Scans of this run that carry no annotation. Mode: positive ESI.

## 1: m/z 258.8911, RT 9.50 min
90.9760 ... 100;
111.0907 ... 40;
171.9972 ... 42;
190.0238 ... 41;
190.9045 ... 35;
200.8588 ... 29;
201.1434 ... 29;
233.0187 ... 38;
234.9313 ... 29;
235.8860 ... 17

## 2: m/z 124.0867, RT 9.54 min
96.9818 ... 10;
124.0871 ... 100

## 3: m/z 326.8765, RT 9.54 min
90.9762 ... 52;
158.9632 ... 100;
159.9641 ... 25;
162.1008 ... 8;
175.1346 ... 23;
190.0181 ... 30;
190.9125 ... 26;
191.9026 ... 21;
207.1848 ... 24;
257.8956 ... 21;
261.8946 ... 28;
262.8870 ... 14;
268.1378 ... 11;
279.9182 ... 22;
281.8956 ... 17;
281.9174 ... 17;
282.8461 ... 28;
284.9060 ... 24;
293.1863 ... 39;
302.9158 ... 19;
309.1617 ... 25;
325.2632 ... 27

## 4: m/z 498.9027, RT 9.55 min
90.9736 ... 33;
103.0731 ... 30;
158.9800 ... 31;
162.9092 ... 25;
175.9510 ... 24;
184.8896 ... 32;
216.9225 ... 34;
220.9405 ... 23;
226.9502 ... 38;
242.8364 ... 26;
254.1073 ... 20;
269.0077 ... 28;
282.8193 ... 21;
284.8148 ... 35;
285.8158 ... 100;
286.8589 ... 26;
296.8535 ... 15;
302.8293 ... 20;
312.1188 ... 3;
328.8944 ... 15;
333.1950 ... 24;
352.7982 ... 28;
360.7888 ... 10;
362.9292 ... 12;
363.9335 ... 17;
382.7730 ... 30;
429.9771 ... 19;
432.7806 ... 12;
435.2697 ... 28;
451.3755 ... 15;
453.7480 ... 20;
460.8217 ... 18;
475.3847 ... 23;
480.7136 ... 23;
497.1176 ... 14

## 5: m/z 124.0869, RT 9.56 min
105.9549 ... 4;
124.0870 ... 100

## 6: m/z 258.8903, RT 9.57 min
90.9762 ... 100;
95.0553 ... 60;
147.0121 ... 15;
155.9665 ... 36;
167.0739 ... 45;
170.1068 ... 71;
190.8988 ... 30;
221.9789 ... 17;
238.8075 ... 50;
243.1370 ... 30;
253.9109 ... 44

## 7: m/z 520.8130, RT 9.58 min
90.9755 ... 41;
158.9700 ... 44;
168.9162 ... 41;
184.8904 ... 13;
185.9027 ... 34;
190.9065 ... 41;
191.9139 ... 46;
208.0957 ... 43;
208.9052 ... 44;
209.9121 ... 32;
216.0421 ... 28;
216.9265 ... 45;
218.9181 ... 34;
219.2653 ... 11;
242.8457 ... 47;
252.8835 ... 100;
266.8210 ... 68;
267.1524 ... 22;
270.9807 ... 53;
289.8295 ... 34;
298.3556 ... 32;
308.8262 ... 38;
351.2429 ... 60;
352.7907 ... 42;
352.8841 ... 15;
352.9177 ... 28;
356.2118 ... 24;
357.8307 ... 43;
358.8091 ... 24;
367.0042 ... 28;
381.1995 ... 34;
381.3198 ... 41;
404.7193 ... 47;
452.8803 ... 33;
518.5210 ... 29;
518.5753 ... 41

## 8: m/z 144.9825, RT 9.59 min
85.0273 ... 11;
103.9508 ... 13;
121.9653 ... 100;
131.9627 ... 31;
133.9664 ... 8;
144.9808 ... 63

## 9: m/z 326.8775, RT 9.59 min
86.0956 ... 23;
90.9766 ... 81;
116.0411 ... 25;
158.9656 ... 100;
159.9740 ... 21;
160.9183 ... 35;
193.8654 ... 29;
205.0868 ... 19;
215.8812 ... 21;
228.8943 ... 20;
232.8695 ... 27;
233.9051 ... 6;
238.8840 ... 25;
242.8765 ... 30;
256.8939 ... 15;
258.0039 ... 15;
258.8124 ... 17;
260.9371 ... 17;
261.8947 ... 18;
279.9080 ... 19;
280.9000 ... 19;
281.8971 ... 30;
286.8351 ... 9;
297.9948 ... 17;
298.8706 ... 15;
325.1697 ... 23

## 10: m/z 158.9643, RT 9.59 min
90.2412 ... 35;
90.9762 ... 100;
98.1796 ... 11

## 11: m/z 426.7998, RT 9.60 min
90.9779 ... 100;
121.0035 ... 31;
123.9471 ... 10;
132.9856 ... 44;
160.9687 ... 37;
184.8917 ... 83;
190.8958 ... 40;
198.8601 ... 23;
257.0022 ... 14;
258.0103 ... 44;
258.8847 ... 50;
267.8577 ... 60;
322.7831 ... 25;
379.2106 ... 12;
379.8574 ... 33;
384.7627 ... 25;
410.2043 ... 32;
425.2927 ... 36

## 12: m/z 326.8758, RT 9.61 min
81.0780 ... 4;
90.9760 ... 54;
114.9324 ... 35;
134.9992 ... 25;
141.9299 ... 24;
158.9348 ... 27;
158.9630 ... 100;
162.9040 ... 35;
174.9346 ... 33;
176.9676 ... 40;
192.8676 ... 45;
212.8803 ... 21;
230.8686 ... 40;
233.8991 ... 80;
235.8917 ... 29;
256.8844 ... 43;
259.2860 ... 29;
263.8773 ... 35;
263.9612 ... 22;
279.9064 ... 47;
281.9034 ... 41;
286.3034 ... 40;
311.1220 ... 34

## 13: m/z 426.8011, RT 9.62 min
90.9765 ... 85;
105.0482 ... 73;
126.0653 ... 90;
135.0015 ... 56;
137.0022 ... 49;
165.9220 ... 90;
190.9041 ... 59;
207.0616 ... 81;
209.9004 ... 48;
215.0846 ... 67;
227.0724 ... 55;
228.0500 ... 48;
244.8447 ... 60;
252.8759 ... 100;
256.8079 ... 51;
257.1521 ... 56;
258.8876 ... 63;
282.0775 ... 45;
297.8989 ... 78;
298.0979 ... 78;
310.8351 ... 51;
322.7939 ... 58;
346.7971 ... 33;
348.1682 ... 36;
352.0292 ... 75;
379.8303 ... 45;
381.3234 ... 74;
393.2593 ... 55;
402.9652 ... 47;
408.3384 ... 45;
410.7563 ... 14;
411.8004 ... 27;
425.2882 ... 51

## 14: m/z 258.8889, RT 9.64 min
90.9772 ... 100;
97.1013 ... 22;
118.9741 ... 39;
182.8954 ... 28;
194.8745 ... 26;
240.8578 ... 17;
242.0966 ... 16;
253.9014 ... 42;
257.2670 ... 26

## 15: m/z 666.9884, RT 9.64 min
85.0750 ... 27;
115.1094 ... 31;
117.0908 ... 66;
125.0874 ... 39;
159.1404 ... 34;
162.9041 ... 32;
165.9350 ... 47;
168.0286 ... 34;
173.1514 ... 100;
174.1730 ... 40;
190.1524 ... 33;
194.1453 ... 43;
195.1548 ... 34;
214.1564 ... 45;
215.1547 ... 34;
231.2041 ... 35;
272.7244 ... 27;
290.8219 ... 28;
298.7368 ... 36;
327.7597 ... 39;
329.1901 ... 32;
330.7320 ... 30;
346.7862 ... 30;
347.2847 ... 36;
358.1504 ... 29;
364.8594 ... 32;
383.1309 ... 28;
385.3014 ... 28;
396.0161 ... 30;
452.7232 ... 40;
496.7231 ... 34;
497.3392 ... 30;
503.7169 ... 37;
622.5943 ... 33;
637.5089 ... 27;
660.6640 ... 36

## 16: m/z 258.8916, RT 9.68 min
80.9493 ... 53;
90.9762 ... 100;
91.0515 ... 27;
164.1347 ... 40;
190.8982 ... 36;
213.0113 ... 56;
257.1303 ... 44

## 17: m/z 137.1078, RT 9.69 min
117.9573 ... 58;
137.1049 ... 100

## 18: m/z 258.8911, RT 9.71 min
87.9764 ... 6;
90.9780 ... 100;
154.9355 ... 17;
154.9727 ... 27;
163.1048 ... 19;
175.8669 ... 20;
183.2157 ... 10;
190.0183 ... 38;
191.0253 ... 8;
195.1051 ... 24;
216.1475 ... 14;
257.1461 ... 23

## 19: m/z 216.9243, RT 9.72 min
80.9475 ... 100;
82.9414 ... 28;
82.9577 ... 37;
90.9775 ... 35;
153.9399 ... 29

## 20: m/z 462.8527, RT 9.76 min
90.9793 ... 36;
99.1136 ... 28;
118.9741 ... 21;
127.1525 ... 39;
158.9618 ... 56;
190.0180 ... 27;
213.7486 ... 16;
216.9049 ... 35;
226.9530 ... 100;
239.1454 ... 25;
252.8728 ... 6;
254.8683 ... 30;
266.8437 ... 40;
268.8413 ... 21;
294.9418 ... 8;
301.0122 ... 43;
304.1625 ... 19;
325.9913 ... 25;
352.7943 ... 22;
392.7747 ... 24;
394.9367 ... 31;
397.4216 ... 7;
397.9647 ... 12;
400.7734 ... 31;
415.9175 ... 13;
421.3598 ... 22;
443.1812 ... 20;
447.3887 ... 23;
460.4419 ... 39;
461.2997 ... 26

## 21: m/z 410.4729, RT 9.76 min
80.9456 ... 22;
90.9793 ... 21;
107.9718 ... 12;
151.0503 ... 5;
184.8957 ... 15;
216.9224 ... 18;
244.8479 ... 20;
246.0408 ... 14;
281.1968 ... 11;
282.1443 ... 21;
301.9787 ... 6;
314.8818 ... 9;
316.8356 ... 13;
343.7792 ... 23;
364.3165 ... 20;
366.8936 ... 14;
386.8011 ... 19;
394.2969 ... 14;
395.3753 ... 12;
396.4156 ... 15;
410.4690 ... 100

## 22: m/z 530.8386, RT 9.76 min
78.1074 ... 40;
90.9755 ... 34;
105.0034 ... 42;
158.9664 ... 42;
185.8430 ... 28;
190.0180 ... 22;
190.9042 ... 37;
205.0214 ... 40;
226.9524 ... 100;
231.0228 ... 23;
242.8425 ... 33;
246.9365 ... 33;
249.9289 ... 33;
268.8152 ... 22;
273.0428 ... 12;
279.8849 ... 36;
300.7984 ... 21;
315.9662 ... 40;
326.8748 ... 17;
327.6877 ... 10;
329.1792 ... 22;
336.9466 ... 26;
347.7901 ... 25;
354.8098 ... 42;
362.9173 ... 31;
396.8788 ... 35;
419.7820 ... 12;
446.7078 ... 30;
446.8086 ... 27;
470.6805 ... 19;
485.8353 ... 17;
508.3452 ... 33;
515.2847 ... 25

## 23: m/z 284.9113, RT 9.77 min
80.9438 ... 10;
82.9447 ... 41;
143.8761 ... 10;
174.0810 ... 49;
189.1174 ... 21;
202.8977 ... 31;
212.8832 ... 21;
213.1356 ... 32;
215.8900 ... 26;
216.9340 ... 39;
220.8694 ... 30;
233.8973 ... 47;
238.8816 ... 44;
238.9793 ... 9;
251.9347 ... 27;
256.9002 ... 25;
261.9014 ... 42;
263.8966 ... 100;
265.8896 ... 26;
279.9180 ... 36;
283.2238 ... 29

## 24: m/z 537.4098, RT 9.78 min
133.0934 ... 17;
150.1354 ... 15;
184.8918 ... 15;
190.9041 ... 18;
194.9659 ... 10;
202.8552 ... 15;
208.8935 ... 19;
218.9179 ... 12;
226.9555 ... 33;
243.9527 ... 9;
249.1499 ... 17;
256.2602 ... 10;
256.8652 ... 12;
268.0985 ... 9;
274.2595 ... 12;
282.2774 ... 16;
283.1736 ... 16;
284.8165 ... 15;
285.8225 ... 12;
312.3469 ... 15;
319.1716 ... 10;
331.0030 ... 14;
341.0422 ... 9;
350.9445 ... 10;
353.0220 ... 12;
354.9744 ... 11;
358.7636 ... 9;
400.8051 ... 11;
472.2600 ... 12;
477.3846 ... 11;
489.7954 ... 11;
490.7594 ... 14;
493.4230 ... 11;
534.5404 ... 14;
535.4232 ... 16;
537.4090 ... 100

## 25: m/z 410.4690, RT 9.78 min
90.9754 ... 48;
115.1093 ... 60;
175.9588 ... 63;
190.8986 ... 38;
191.0524 ... 31;
210.9096 ... 68;
212.0863 ... 54;
216.9273 ... 100;
217.9336 ... 51;
233.2853 ... 62;
240.9070 ... 67;
241.9047 ... 79;
241.9665 ... 52;
242.9168 ... 31;
243.9155 ... 44;
267.1781 ... 60;
360.8187 ... 51;
362.7661 ... 41;
363.3266 ... 41;
368.0863 ... 63;
391.1805 ... 68;
393.2829 ... 39;
402.7736 ... 43

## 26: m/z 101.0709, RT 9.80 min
101.0714 ... 100

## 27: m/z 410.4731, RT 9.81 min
80.9457 ... 31;
184.8877 ... 15;
208.9254 ... 22;
216.9197 ... 26;
226.9528 ... 18;
242.9171 ... 28;
276.8800 ... 10;
282.1345 ... 16;
327.2166 ... 19;
344.7643 ... 16;
382.7849 ... 8;
383.7734 ... 17;
383.8279 ... 23;
393.3228 ... 23;
395.1859 ... 6;
401.6657 ... 5;
410.4702 ... 100

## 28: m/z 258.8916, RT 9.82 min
90.9778 ... 100;
158.9651 ... 25;
190.9017 ... 18;
190.9758 ... 18;
230.8810 ... 22;
236.9007 ... 20;
253.9016 ... 22;
257.1302 ... 25;
257.2641 ... 18

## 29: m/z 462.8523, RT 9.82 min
77.0534 ... 19;
87.9820 ... 18;
90.9718 ... 19;
99.1236 ... 25;
158.9635 ... 42;
183.2184 ... 22;
184.8886 ... 18;
189.0112 ... 25;
194.0264 ... 31;
202.8924 ... 17;
214.2519 ... 22;
226.9551 ... 100;
227.9183 ... 8;
267.0932 ... 19;
284.8089 ... 15;
294.1745 ... 17;
294.9373 ... 40;
294.9661 ... 21;
296.8615 ... 24;
302.8157 ... 5;
343.8460 ... 19;
388.8413 ... 21;
393.0155 ... 18;
395.1900 ... 12;
399.1797 ... 7;
414.7755 ... 22;
416.8429 ... 8;
417.9598 ... 18;
443.1818 ... 11;
447.8309 ... 12;
451.4350 ... 11;
461.0228 ... 8;
461.3088 ... 7

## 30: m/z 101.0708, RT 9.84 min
84.2172 ... 13;
97.5564 ... 8;
98.1975 ... 4;
99.0049 ... 15;
101.0718 ... 100

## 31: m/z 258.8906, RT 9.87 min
90.9780 ... 100;
183.1000 ... 53;
184.8932 ... 42;
201.1123 ... 30;
201.9533 ... 21;
225.1536 ... 15;
236.0355 ... 61;
236.9007 ... 36;
242.1030 ... 40

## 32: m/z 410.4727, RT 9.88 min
90.9756 ... 37;
148.9809 ... 38;
158.9651 ... 34;
182.9010 ... 29;
184.8878 ... 34;
208.8910 ... 27;
216.9139 ... 19;
218.9653 ... 18;
328.7289 ... 4;
342.7778 ... 7;
350.1672 ... 38;
362.9522 ... 32;
363.3235 ... 21;
364.8217 ... 25;
389.2059 ... 20;
390.9688 ... 19;
410.4706 ... 100

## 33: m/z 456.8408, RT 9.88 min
90.9757 ... 39;
202.9008 ... 54;
218.9182 ... 39;
226.9516 ... 41;
228.9007 ... 50;
231.9516 ... 51;
241.0154 ... 29;
242.8460 ... 39;
284.8156 ... 100;
288.0927 ... 39;
290.8324 ... 45;
319.1509 ... 36;
320.8721 ... 56;
321.8485 ... 39;
330.9854 ... 29;
341.1162 ... 19;
342.7925 ... 31;
343.2601 ... 34;
344.7755 ... 46;
365.8553 ... 44;
366.8751 ... 48;
374.2454 ... 42;
390.7763 ... 31;
411.8938 ... 50;
417.2570 ... 38;
455.3368 ... 76

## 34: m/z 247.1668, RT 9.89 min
80.9495 ... 40;
124.0863 ... 100;
148.0820 ... 32;
163.9615 ... 42;
207.1220 ... 37;
222.9961 ... 37;
224.9806 ... 27;
247.1696 ... 82

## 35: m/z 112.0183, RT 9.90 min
81.1032 ... 62;
97.0093 ... 71;
98.0108 ... 91;
100.0163 ... 100;
101.0108 ... 21;
106.0144 ... 82;
109.0135 ... 69

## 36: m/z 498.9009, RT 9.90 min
158.9648 ... 42;
162.9005 ... 26;
184.8905 ... 16;
206.8846 ... 22;
208.9111 ... 12;
226.9534 ... 100;
226.9801 ... 25;
227.9573 ... 13;
239.1488 ... 29;
250.8823 ... 23;
252.8731 ... 27;
285.8163 ... 20;
296.8606 ... 15;
304.9608 ... 21;
320.8576 ... 20;
344.7755 ... 22;
362.9234 ... 13;
363.9262 ... 17;
378.1242 ... 25;
382.8628 ... 14;
400.7898 ... 17;
404.7396 ... 27;
430.9134 ... 22;
432.8513 ... 24;
434.6647 ... 14;
459.8411 ... 11;
482.6817 ... 16;
486.5591 ... 13

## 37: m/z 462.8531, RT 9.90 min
85.1026 ... 37;
90.9777 ... 100;
113.1345 ... 43;
146.9110 ... 37;
158.9621 ... 78;
158.9826 ... 28;
173.0677 ... 8;
175.0321 ... 45;
184.8851 ... 34;
200.9517 ... 64;
208.9198 ... 30;
216.9139 ... 7;
223.9471 ... 29;
226.9514 ... 69;
242.2793 ... 20;
254.8687 ... 25;
282.8931 ... 41;
293.0470 ... 22;
294.9353 ... 15;
296.8606 ... 41;
324.9982 ... 43;
325.2384 ... 23;
326.8984 ... 31;
335.1941 ... 28;
338.2839 ... 11;
346.7976 ... 28;
403.1573 ... 31;
453.8415 ... 39

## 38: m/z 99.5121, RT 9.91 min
88.0081 ... 61;
97.0096 ... 100;
98.0046 ... 70

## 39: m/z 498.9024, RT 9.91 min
90.9775 ... 28;
129.0991 ... 24;
158.9656 ... 100;
184.8851 ... 20;
190.8989 ... 28;
202.8952 ... 25;
213.8708 ... 24;
223.8132 ... 26;
226.9529 ... 85;
227.9603 ... 24;
234.8154 ... 27;
242.8459 ... 29;
252.8781 ... 28;
265.2519 ... 14;
294.9306 ... 28;
306.8940 ... 22;
306.9463 ... 18;
316.8925 ... 19;
320.8649 ... 16;
345.8875 ... 34;
353.2728 ... 19;
355.4095 ... 10;
362.9253 ... 40;
368.8730 ... 23;
370.7806 ... 23;
378.8203 ... 17;
388.8569 ... 27;
404.7635 ... 25;
428.8198 ... 23;
430.9177 ... 13;
451.9842 ... 35;
456.8151 ... 23;
456.8491 ... 17;
479.2984 ... 21;
479.8077 ... 15;
496.5906 ... 14

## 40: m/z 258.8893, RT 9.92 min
90.9742 ... 71;
148.8329 ... 75;
184.1155 ... 81;
189.1095 ... 71;
190.0237 ... 100;
199.1465 ... 78;
219.1330 ... 21;
237.8900 ... 70;
254.2089 ... 27

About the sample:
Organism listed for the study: Homo sapiens
MS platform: maXis
Preparation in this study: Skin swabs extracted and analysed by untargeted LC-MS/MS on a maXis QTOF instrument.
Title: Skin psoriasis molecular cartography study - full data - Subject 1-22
